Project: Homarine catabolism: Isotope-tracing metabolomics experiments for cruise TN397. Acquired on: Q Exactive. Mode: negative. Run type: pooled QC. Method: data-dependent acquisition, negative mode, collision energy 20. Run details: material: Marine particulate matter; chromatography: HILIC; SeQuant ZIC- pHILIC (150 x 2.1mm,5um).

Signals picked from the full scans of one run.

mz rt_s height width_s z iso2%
122.035 269 2.4e5 2 - -
61.115 269 2.0e5 1 - -
81.045 270 6.0e5 4 - -
120.056 270 5.3e5 5 - -
61.017 273 4.5e5 1 - -
164.071 273 4.0e5 19 1 -
71.013 274 5.1e5 5 - -
68.013 275 7.0e5 3 - -
121.051 275 6.3e5 4 1 -
105.045 275 6.3e5 11 - -
136.051 275 5.7e5 3 - -
82.029 275 5.2e5 9 - -
110.035 275 5.2e5 3 - -
66.009 275 4.8e5 2 - -
122.035 275 4.7e5 2 - -
111.055 275 4.6e5 4 - -
96.056 275 3.7e5 2 - -
134.035 275 3.7e5 6 - -
135.067 275 2.1e5 2 - -
93.008 275 2.1e5 5 - -
69.008 275 2.0e5 3 - -
172.062 275 1.9e5 2 - -
149.046 275 1.9e5 3 - -
121.040 275 1.7e5 4 - -
112.051 275 1.6e5 1 - -
94.029 275 1.5e5 3 - -
123.067 275 1.4e5 2 - -
107.037 275 1.4e5 3 - -
135.055 275 1.3e5 3 - -
119.060 275 1.3e5 2 - -
104.024 275 1.3e5 2 - -
161.046 275 1.1e5 1 - -
110.043 275 1.1e5 3 - -
174.078 275 1.1e5 2 - -
76.987 275 2.1e5 2 - -
76.987 276 2.4e5 1 - -
122.035 277 3.4e5 1 - -
61.017 277 4.5e5 2 - -
61.001 277 1.6e5 4 - -
137.940 278 4.2e5 56 1 16
61.017 278 3.2e5 1 - -
122.035 278 1.7e5 1 - -
122.035 279 2.6e5 2 - -
61.017 279 4.7e5 2 - -
95.979 281 4.0e5 54 - -
61.001 281 2.7e5 5 - -
61.115 281 1.7e5 5 - -
122.035 282 2.1e5 2 - -
61.017 282 3.9e5 1 - -
61.001 283 2.0e5 1 - -
79.956 284 1.4e5 41 - -
102.055 284 1.8e5 56 - -
122.035 284 2.5e5 2 - -
61.017 286 4.2e5 1 - -
134.046 287 3.3e5 2 - -
122.035 287 2.9e5 4 - -
136.051 288 3.2e5 4 - -
98.955 288 5.1e5 10 - -
81.045 289 6.2e5 7 - -
108.056 289 2.3e5 12 - -
61.017 290 6.9e5 2 - -
61.115 291 2.0e5 2 - -
61.017 292 6.0e5 4 - -
81.045 293 4.9e5 2 - -
122.035 293 1.8e5 2 - -
84.008 293 1.2e5 4 - -
122.035 294 2.3e5 1 - -
107.043 295 5.1e5 9 - -
121.051 295 3.4e5 2 - -
81.045 296 5.4e5 3 - -
61.017 296 4.9e5 2 - -
61.001 296 2.0e5 3 - -
96.976 297 3.0e5 31 - -
137.940 297 4.4e5 88 1 -
122.035 297 2.4e5 3 - -
61.017 298 3.8e5 3 - -
81.045 298 5.5e5 6 1 -
122.035 298 2.9e5 2 - -
87.044 299 3.5e5 27 - -
116.927 299 2.3e5 62 - -
122.035 300 1.9e5 1 - -
61.017 300 4.3e5 1 - -
61.017 301 4.3e5 1 - -
122.035 301 2.3e5 4 - -
96.976 301 2.9e5 3 - -
61.115 301 1.6e5 3 - -
61.017 302 5.4e5 1 - -
96.976 304 2.6e5 1 - -
121.051 304 3.9e5 10 - -
86.024 304 2.7e5 9 - -
84.019 304 1.2e5 12 - -
124.051 306 3.8e5 76 - -
136.051 306 3.7e5 14 - -
66.008 306 2.8e5 2 - -
86.024 306 2.8e5 61 - -
122.035 306 2.6e5 7 - -
76.987 306 1.9e5 2 - -
61.001 306 1.7e5 1 - -
177.078 306 1.3e5 14 - -
81.045 307 5.7e5 5 - -
107.043 308 5.0e5 14 - -
121.051 308 4.1e5 2 - -
116.024 308 1.6e5 17 - -
61.115 309 1.9e5 1 - -
122.035 311 2.9e5 3 - -
131.035 311 3.8e5 5 - -
93.000 311 2.3e5 3 - -
98.955 311 3.6e5 13 - -
61.017 311 5.5e5 3 - -
61.017 312 3.8e5 1 - -
61.001 312 2.9e5 8 - -
152.001 312 1.1e5 57 - -
122.035 314 2.3e5 2 - -
61.115 315 1.7e5 3 - -
61.001 316 1.5e5 1 - -
93.000 317 6.0e5 13 - -
105.045 317 5.0e5 35 - -
107.043 317 4.5e5 5 - -
122.035 317 2.3e5 3 - -
61.017 318 2.2e5 2 - -
122.035 318 2.2e5 2 - -
61.017 320 4.8e5 3 - -
61.115 321 1.6e5 2 - -
90.027 321 1.7e5 41 - -
81.045 322 5.0e5 2 - -
122.035 322 2.4e5 2 - -
76.987 322 1.8e5 5 - -
122.035 323 2.0e5 3 - -
61.017 324 2.0e5 1 - -
98.955 325 2.9e5 11 - -
61.115 325 1.5e5 1 - -
61.017 325 3.5e5 2 - -
81.045 328 4.8e5 1 1 -
61.017 329 4.4e5 4 - -
122.035 329 3.2e5 3 - -
96.056 329 2.4e5 60 - -
61.017 329 3.6e5 1 - -
107.043 330 5.7e5 2 - -
121.051 330 5.0e5 2 - -
122.035 330 3.4e5 2 - -
66.008 330 2.9e5 2 - -
97.040 330 2.6e5 17 - -
76.987 330 1.6e5 2 - -
123.067 330 1.2e5 3 - -
107.037 330 1.1e5 2 - -
61.115 330 1.6e5 1 - -
134.046 331 3.3e5 6 - -
61.016 331 2.5e5 2 - -
61.017 332 3.0e5 1 - -
96.976 333 3.2e5 27 - -
122.035 334 2.2e5 3 - -
61.115 336 1.8e5 3 - -
61.017 336 5.4e5 2 - -
122.035 336 2.0e5 1 - -
61.017 337 5.0e5 3 - -
122.035 338 2.5e5 3 - -
61.115 340 1.6e5 2 - -
61.017 340 4.2e5 1 - -
81.045 341 5.8e5 10 - -
136.051 341 3.5e5 10 - -
122.035 341 3.1e5 6 - -
111.055 341 2.9e5 18 - -
61.017 341 1.8e5 1 - -
96.976 341 3.2e5 10 - -
61.001 342 1.7e5 2 - -
61.017 343 3.5e5 3 - -
95.024 344 2.6e5 6 - -
105.045 344 5.2e5 21 - -
107.043 344 5.1e5 14 - -
61.115 344 1.7e5 4 - -
175.062 344 1.5e5 4 - -
144.056 344 1.3e5 8 - -
189.078 344 1.1e5 7 - -
61.017 345 3.4e5 2 - -
96.976 345 3.2e5 3 - -
134.046 345 1.2e5 3 - -
61.017 347 4.9e5 6 - -
87.044 347 3.4e5 27 - -
61.017 347 5.5e5 1 - -
122.035 348 2.7e5 5 - -
95.979 349 5.3e5 64 - -
81.045 350 5.6e5 5 - -
135.067 350 2.4e5 4 - -
112.040 350 1.7e5 1 - -
177.078 350 1.6e5 4 - -
160.062 350 1.4e5 1 - -
225.089 350 1.1e5 1 - -
172.957 351 1.6e5 48 - -
61.017 351 2.6e5 2 - -
61.001 352 2.0e5 2 - -
61.115 352 1.9e5 1 - -
61.017 353 3.6e5 1 - -
61.001 354 2.1e5 2 - -
122.035 354 1.9e5 2 - -
93.008 354 1.7e5 30 - -
128.034 354 3.4e5 5 - -
61.017 355 3.9e5 1 - -
81.045 357 4.5e5 5 - -
122.035 357 3.3e5 4 - -
96.976 358 3.3e5 4 - -
